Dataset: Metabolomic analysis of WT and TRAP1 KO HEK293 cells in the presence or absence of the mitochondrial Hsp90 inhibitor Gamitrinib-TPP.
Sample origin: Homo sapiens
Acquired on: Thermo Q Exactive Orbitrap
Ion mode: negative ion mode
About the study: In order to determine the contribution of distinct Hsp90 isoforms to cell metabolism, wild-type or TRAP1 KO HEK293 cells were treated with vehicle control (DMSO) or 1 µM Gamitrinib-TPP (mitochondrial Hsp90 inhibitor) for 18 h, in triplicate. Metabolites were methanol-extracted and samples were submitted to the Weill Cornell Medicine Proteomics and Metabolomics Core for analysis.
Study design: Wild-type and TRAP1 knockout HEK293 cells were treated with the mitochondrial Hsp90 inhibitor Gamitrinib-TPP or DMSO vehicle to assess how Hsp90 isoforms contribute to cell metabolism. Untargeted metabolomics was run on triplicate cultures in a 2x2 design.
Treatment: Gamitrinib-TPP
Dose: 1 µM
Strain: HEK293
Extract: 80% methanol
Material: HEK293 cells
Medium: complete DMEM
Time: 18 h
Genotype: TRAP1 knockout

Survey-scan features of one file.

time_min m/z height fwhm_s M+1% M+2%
11.45 189.041 2.8e4 8 - -
11.45 312.823 2.7e4 12 - -
11.47 74.025 2.1e5 11 - -
11.47 283.264 2.0e5 301 - -
11.47 796.241 1.7e5 11 34 21
11.47 818.223 1.2e5 12 32 -
11.47 401.130 8.7e4 23 - -
11.47 89.027 5.5e4 16 - -
11.47 425.146 4.9e4 10 - -
11.47 242.067 4.7e4 12 - -
11.47 254.079 4.3e4 13 - -
11.47 265.148 4.0e4 34 - -
11.47 203.023 3.7e4 12 - -
11.49 87.045 8.9e4 48 - -
11.49 403.060 8.8e4 17 - -
11.49 324.084 7.9e4 11 - -
11.49 116.043 5.8e4 36 - -
11.49 964.232 5.2e4 8 - -
11.49 144.111 4.9e4 43 - -
11.49 302.045 4.7e4 12 - -
11.49 122.985 4.6e4 10 - -
11.49 216.013 4.5e4 34 - -
11.49 178.973 4.4e4 15 - -
11.49 410.050 4.1e4 11 - -
11.49 248.973 4.1e4 5 - -
11.49 694.200 3.6e4 6 - -
11.49 156.042 2.9e4 30 - -
11.51 228.064 2.7e5 16 - -
11.51 318.077 8.3e4 11 - -
11.51 131.071 8.0e4 44 - -
11.51 171.103 6.7e4 36 - -
11.51 281.027 6.2e4 11 - -
11.51 658.132 4.9e4 14 - -
11.51 126.905 4.9e4 40 - -
11.51 267.066 4.1e4 15 - -
11.51 177.034 3.8e4 7 - -
11.51 295.093 3.5e4 8 - -
11.51 339.200 3.4e4 16 - -
11.51 133.052 3.1e4 11 - -
11.53 135.045 1.4e5 48 - -
11.53 78.959 1.1e5 10 - -
11.53 351.094 5.8e4 11 - -
11.55 150.002 8.2e4 49 - -
11.55 307.061 8.0e4 14 - -
11.55 106.041 7.1e4 109 - -
11.55 99.045 6.0e4 25 - -
11.55 184.062 5.5e4 48 - -
11.55 91.030 5.2e4 9 - -
11.55 124.052 4.8e4 12 - -
11.55 71.014 3.6e4 17 - -
11.57 169.047 1.6e5 20 - -
11.57 105.019 1.2e5 487 - -
11.57 658.184 1.1e5 9 - -
11.57 162.020 6.7e4 121 - -
11.57 141.092 6.6e4 129 - -
11.57 128.018 5.7e4 62 - -
11.57 513.067 4.3e4 9 - -
11.57 218.049 3.7e4 10 - -
11.59 593.147 2.6e5 11 24 -
11.59 497.094 2.5e5 11 20 -
11.59 134.047 2.5e5 495 - -
11.59 196.029 2.1e5 15 - -
11.59 243.099 1.2e5 15 - -
11.59 519.075 8.1e4 9 - -
11.59 615.131 7.6e4 12 - -
11.59 680.168 7.2e4 7 - -
11.59 123.056 5.0e4 11 - -
11.59 434.087 4.6e4 8 - -
11.59 491.086 3.2e4 14 - -
11.61 136.991 2.0e5 481 - -
11.61 146.033 1.7e5 6 - -
11.61 146.071 1.3e5 9 - -
11.61 146.021 1.1e5 8 - -
11.61 140.986 1.1e5 117 - -
11.61 130.039 9.8e4 18 - -
11.61 157.026 9.7e4 59 - -
11.61 431.091 9.0e4 20 - -
11.61 157.062 8.5e4 485 - -
11.61 167.108 8.4e4 112 - -
11.61 206.001 6.5e4 23 - -
11.61 334.126 5.0e4 7 - -
11.61 111.031 4.6e4 5 - -
11.61 250.094 2.3e4 6 - -
11.61 103.004 2.3e4 13 - -
11.63 141.031 2.0e5 540 - -
11.63 127.040 1.7e5 492 - -
11.63 488.162 1.3e5 14 17 -
11.63 343.995 7.4e4 47 - -
11.63 201.981 6.4e4 11 - -
11.63 681.221 2.2e4 6 - -
11.65 115.077 2.2e5 436 - -
11.65 114.056 1.4e5 270 - -
11.65 140.035 1.4e5 494 - -
11.65 156.005 1.3e5 486 - -
11.65 128.030 1.1e5 17 - -
11.65 245.971 1.1e5 14 - -
11.65 193.035 9.5e4 18 - -
11.65 152.002 6.6e4 11 - -
11.65 637.113 5.0e4 6 - -
11.65 289.060 4.9e4 11 - -
11.67 476.165 1.2e5 13 - -
11.67 171.020 9.1e4 495 - -
11.67 286.076 8.6e4 7 - -
11.67 441.099 6.7e4 9 - -
11.67 244.014 5.2e4 13 - -
11.67 129.032 3.6e4 14 - -
11.69 124.007 2.6e5 14 - -
11.69 74.025 2.0e5 66 - -
11.69 353.037 1.7e5 13 - -
11.69 667.187 8.0e4 15 - -
11.69 471.069 6.4e4 5 - -
11.69 274.105 5.9e4 13 - -
11.69 145.014 5.2e4 27 - -
11.69 357.134 2.6e4 7 - -
11.71 138.020 2.3e5 447 - -
11.71 477.077 1.7e5 13 - -
11.71 498.147 1.6e5 15 13 -
11.71 135.045 1.5e5 14 - -
11.71 638.166 8.2e4 10 - -
11.71 184.002 6.3e4 14 - -
11.71 138.031 5.9e4 33 - -
11.71 323.063 5.2e4 9 - -
11.71 390.034 5.0e4 8 - -
11.71 331.046 4.9e4 12 - -
11.71 327.997 4.8e4 14 - -
11.71 71.517 2.4e4 12 - -
11.73 397.988 2.0e5 17 31 -
11.73 244.023 1.4e5 15 - -
11.73 484.116 1.4e5 12 27 -
11.73 469.126 1.3e5 13 - -
11.73 183.971 1.1e5 17 - -
11.73 364.038 8.5e4 13 - -
11.73 154.087 7.2e4 89 - -
11.73 368.063 6.8e4 14 - -
11.73 500.090 5.5e4 11 - -
11.73 202.072 5.0e4 16 - -
11.73 356.103 4.1e4 11 - -
11.73 335.055 2.4e4 12 - -
11.75 146.063 1.0e5 10 - -
11.75 124.004 9.6e4 436 - -
11.75 100.040 7.4e4 20 - -
11.75 203.067 7.2e4 8 - -
11.75 185.057 6.5e4 14 - -
11.75 689.172 6.4e4 6 - -
11.75 128.030 6.2e4 13 - -
11.75 468.011 6.1e4 12 - -
11.75 151.040 5.9e4 297 - -
11.75 206.012 4.8e4 7 - -
11.75 595.112 4.8e4 6 - -
11.75 228.037 4.4e4 8 - -
11.75 416.141 4.3e4 12 - -
11.75 152.046 4.1e4 21 - -
11.75 231.024 4.1e4 10 - -
11.75 146.079 3.4e4 8 - -
11.77 146.025 2.1e5 62 - -
11.77 245.078 1.1e5 14 - -
11.77 146.072 1.0e5 15 - -
11.77 250.020 9.2e4 17 - -
11.77 146.068 8.7e4 7 - -
11.77 146.023 8.4e4 6 - -
11.77 460.026 6.3e4 15 - -
11.77 284.268 4.6e4 13 - -
11.77 265.148 4.5e4 34 - -
11.77 294.083 4.3e4 10 - -
11.77 171.041 4.1e4 11 - -
11.77 131.091 3.8e4 12 - -
11.77 379.978 3.7e4 13 - -
11.77 544.053 3.7e4 6 - -
11.77 154.995 3.6e4 32 - -
11.79 359.045 2.4e5 16 14 -
11.79 204.005 1.9e5 24 - -
11.79 132.024 1.7e5 4 - -
11.79 506.098 1.4e5 12 - -
11.79 220.028 1.0e5 12 - -
11.79 528.080 7.5e4 7 - -
11.79 520.129 7.5e4 18 - -
11.79 88.988 6.5e4 27 - -
11.79 353.027 4.3e4 5 - -
11.79 139.051 4.2e4 37 - -
11.79 522.072 3.5e4 12 - -
11.81 132.024 2.0e5 15 - -
11.81 257.078 1.6e5 12 - -
11.81 128.031 1.0e5 5 - -
11.81 229.083 1.0e5 12 - -
11.81 470.101 5.9e4 7 - -
11.81 279.083 5.5e4 7 - -
11.81 375.019 5.2e4 18 - -
11.81 315.096 5.0e4 10 - -
11.81 272.054 4.7e4 13 - -
11.81 258.039 3.8e4 9 - -
11.81 159.103 3.6e4 35 - -
11.81 339.200 3.3e4 10 - -
11.81 202.018 3.3e4 6 - -
11.81 244.985 3.2e4 9 - -
11.81 204.034 3.2e4 9 - -
11.81 297.153 2.8e4 13 - -
11.83 126.020 1.4e5 461 - -
11.83 266.005 1.2e5 26 - -
11.83 492.083 6.4e4 7 - -
11.83 135.032 5.9e4 27 - -
11.83 325.184 5.5e4 31 - -
11.83 201.041 4.0e4 15 - -
11.83 149.024 3.5e4 39 - -
11.83 201.077 2.6e4 7 - -
11.85 250.031 2.4e5 14 - -
11.85 275.089 2.2e5 14 - -
11.85 95.976 1.5e5 32 - -
11.85 189.077 6.7e4 15 - -
11.85 269.941 5.4e4 28 - -
11.85 311.169 5.0e4 17 - -
11.85 441.080 4.7e4 7 - -
11.85 119.025 4.5e4 54 - -
11.85 280.020 4.0e4 9 - -
11.85 142.026 3.3e4 22 - -
11.85 162.031 2.7e4 6 - -
11.85 241.012 2.4e4 6 - -
11.87 383.973 1.6e5 14 - -
11.87 132.070 1.4e5 9 - -
11.87 170.997 1.2e5 81 - -
11.87 267.072 1.1e5 16 - -
11.87 253.050 1.1e5 14 - -
11.87 101.061 1.1e5 487 - -
11.87 272.883 8.2e4 28 - -
11.87 124.992 5.7e4 33 - -
11.87 306.995 5.0e4 9 - -
11.87 215.092 2.6e4 7 - -
11.87 84.009 2.6e4 25 - -
11.89 323.047 1.8e5 12 - -
11.89 173.045 1.4e5 34 - -
11.89 345.029 1.0e5 10 - -
11.89 156.067 9.1e4 88 - -
11.89 72.993 8.3e4 437 - -
11.89 225.987 6.2e4 12 - -
11.89 259.057 4.7e4 10 - -
11.89 326.109 4.7e4 16 - -
11.89 163.040 4.4e4 56 - -
11.89 339.021 3.9e4 7 - -
11.89 191.986 3.8e4 9 - -
11.89 215.056 3.3e4 29 - -
11.89 218.941 2.6e4 21 - -
11.89 137.987 2.4e4 8 - -
11.89 385.975 2.3e4 9 - -
11.91 382.550 2.7e5 15 25 -
11.91 266.940 1.2e5 18 - -
11.91 144.111 5.6e4 64 - -
11.91 766.120 4.4e4 15 - -
11.91 450.173 4.4e4 8 - -
11.91 136.052 3.2e4 16 - -
11.91 233.155 3.1e4 28 - -
11.91 287.987 3.0e4 10 - -
11.91 166.053 2.3e4 12 - -
11.93 214.033 2.9e5 14 - -
11.93 133.027 2.0e5 15 - -
11.93 189.989 1.1e5 11 - -
11.93 309.032 9.7e4 8 - -
11.93 318.018 9.5e4 13 - -
11.93 251.989 8.2e4 13 - -
11.93 331.014 8.0e4 8 - -
11.93 211.971 5.8e4 13 - -
11.93 332.034 5.6e4 22 - -
11.93 151.051 3.8e4 10 - -
11.93 303.024 3.0e4 8 - -
11.96 188.963 1.8e5 15 - -
11.96 165.019 1.8e5 49 - -
11.96 154.012 1.6e5 14 - -
11.96 135.045 1.3e5 11 - -
11.96 131.991 1.1e5 6 - -
11.96 179.035 4.1e4 65 - -
11.96 184.062 3.9e4 43 - -
11.98 188.050 1.1e5 11 - -
11.98 362.022 6.0e4 15 - -
11.98 175.047 4.4e4 16 - -
11.98 169.051 3.4e4 9 - -
11.98 187.072 3.2e4 13 - -
11.98 343.076 3.1e4 8 - -
12.00 171.139 6.3e4 35 - -
12.00 312.094 5.5e4 13 - -
12.00 142.015 4.9e4 37 - -
12.00 187.098 4.7e4 42 - -
12.00 260.981 3.8e4 8 - -
12.00 134.037 3.4e4 10 - -
12.00 156.012 3.2e4 9 - -
12.00 120.032 2.9e4 37 - -
12.00 307.151 2.6e4 10 - -
12.00 134.025 2.6e4 31 - -
12.02 243.062 2.1e5 13 13 -
12.02 291.049 1.2e5 13 - -
12.02 247.094 1.2e5 13 - -
12.02 192.988 9.5e4 14 - -
12.02 199.170 8.0e4 487 - -
12.02 226.065 7.1e4 15 - -
12.02 366.109 6.2e4 13 - -
12.02 439.999 5.1e4 14 - -
12.02 355.041 4.8e4 12 - -
12.02 463.093 4.2e4 13 - -
12.02 362.008 4.1e4 15 - -
12.02 180.030 3.6e4 18 - -
12.04 118.970 9.1e4 26 - -
12.04 116.026 7.3e4 23 - -
12.04 210.038 7.1e4 10 - -
12.04 82.030 4.4e4 45 - -
12.04 114.936 4.3e4 33 - -
12.04 216.013 4.1e4 57 - -
12.04 410.062 4.0e4 19 - -
12.04 190.015 3.4e4 41 - -
12.04 111.031 3.0e4 24 - -
12.04 168.067 2.3e4 23 - -
12.06 156.001 2.7e5 483 - -
12.06 367.105 2.1e5 17 15 -
12.06 126.031 1.8e5 437 - -
12.06 127.001 1.7e5 102 - -
12.06 222.062 1.4e5 17 - -
12.06 217.083 1.4e5 13 - -
12.06 125.025 9.9e4 29 - -
12.06 277.033 7.8e4 14 - -
12.06 292.042 7.7e4 12 - -
12.06 360.011 7.4e4 19 - -
12.06 189.054 6.9e4 14 - -
12.06 365.032 6.0e4 16 - -
12.06 188.046 5.8e4 13 - -
12.06 293.010 5.6e4 13 - -
12.06 219.087 4.3e4 19 - -
12.06 188.125 4.1e4 10 - -
12.06 274.992 3.8e4 19 - -
12.06 270.060 3.6e4 10 - -
12.06 215.116 3.1e4 8 - -
12.08 154.062 2.7e5 19 - -
12.08 361.007 2.2e5 21 - -
12.08 359.120 1.7e5 14 - -
12.08 157.087 1.4e5 492 - -
12.08 282.034 9.7e4 17 - -
12.08 195.906 7.6e4 32 - -
12.08 325.125 4.8e4 14 - -
12.08 165.041 4.1e4 46 - -
12.08 278.981 4.0e4 13 - -
12.08 438.984 3.9e4 14 - -
12.08 269.089 3.9e4 17 - -
12.08 213.017 2.9e4 14 - -
12.10 270.102 1.4e5 97 - -
12.10 135.045 1.2e5 9 - -
12.10 490.111 9.3e4 10 - -
12.10 321.080 6.1e4 15 - -
12.10 284.099 5.6e4 14 - -
12.10 324.084 4.8e4 33 - -
12.10 382.052 4.2e4 13 - -
12.10 194.046 3.9e4 17 - -
12.10 317.000 3.2e4 6 - -
12.10 131.046 3.0e4 19 - -
12.10 95.980 2.5e4 19 - -
12.10 350.040 2.4e4 19 - -
12.13 217.003 2.9e5 100 - -
12.13 116.973 2.5e5 28 - -
12.13 201.026 2.1e5 100 - -
12.13 242.052 2.1e5 13 - -
12.13 120.038 2.1e5 488 - -
12.13 239.064 1.8e5 15 - -
12.13 162.041 1.6e5 15 - -
12.13 239.087 1.5e5 15 - -
12.13 179.048 1.3e5 15 - -
12.13 144.030 1.3e5 234 - -
12.13 157.051 1.1e5 92 - -
12.13 191.056 9.8e4 51 - -
12.13 179.063 9.2e4 17 - -
12.13 298.115 9.0e4 14 - -
12.13 88.012 6.3e4 59 - -
12.13 221.012 6.0e4 15 - -
12.13 146.054 5.7e4 5 - -
12.13 141.011 5.6e4 27 - -
12.13 343.062 4.7e4 14 - -
12.13 258.982 3.9e4 13 - -
12.13 140.994 3.8e4 77 - -
12.13 290.089 3.1e4 12 - -
12.13 119.031 3.0e4 41 - -
12.13 118.041 2.7e4 44 - -
12.13 122.033 2.4e4 15 - -
12.15 235.954 2.7e5 10 - -
12.15 288.909 2.0e5 10 - -
12.15 116.929 1.5e5 29 - -
12.15 175.061 1.3e5 53 - -
12.15 261.059 1.1e5 17 - -
12.15 212.929 8.9e4 12 - -
12.15 233.978 7.6e4 18 - -
12.15 287.912 7.3e4 13 - -
12.15 313.931 7.1e4 13 - -
12.15 135.030 6.9e4 14 - -
12.15 256.236 5.7e4 46 - -
12.15 364.889 5.2e4 8 - -
12.15 174.992 4.9e4 40 - -
12.15 142.026 4.8e4 18 - -
12.15 100.986 4.6e4 56 - -
12.15 204.051 4.2e4 13 - -
12.15 330.081 3.9e4 10 - -
12.15 76.970 3.6e4 19 - -
12.15 198.976 3.6e4 17 - -
12.15 289.909 3.4e4 5 - -
12.15 218.963 3.3e4 18 - -
12.15 203.023 3.2e4 38 - -
12.15 182.046 2.9e4 26 - -
12.17 174.955 2.7e5 19 - -
12.17 305.023 1.5e5 18 - -
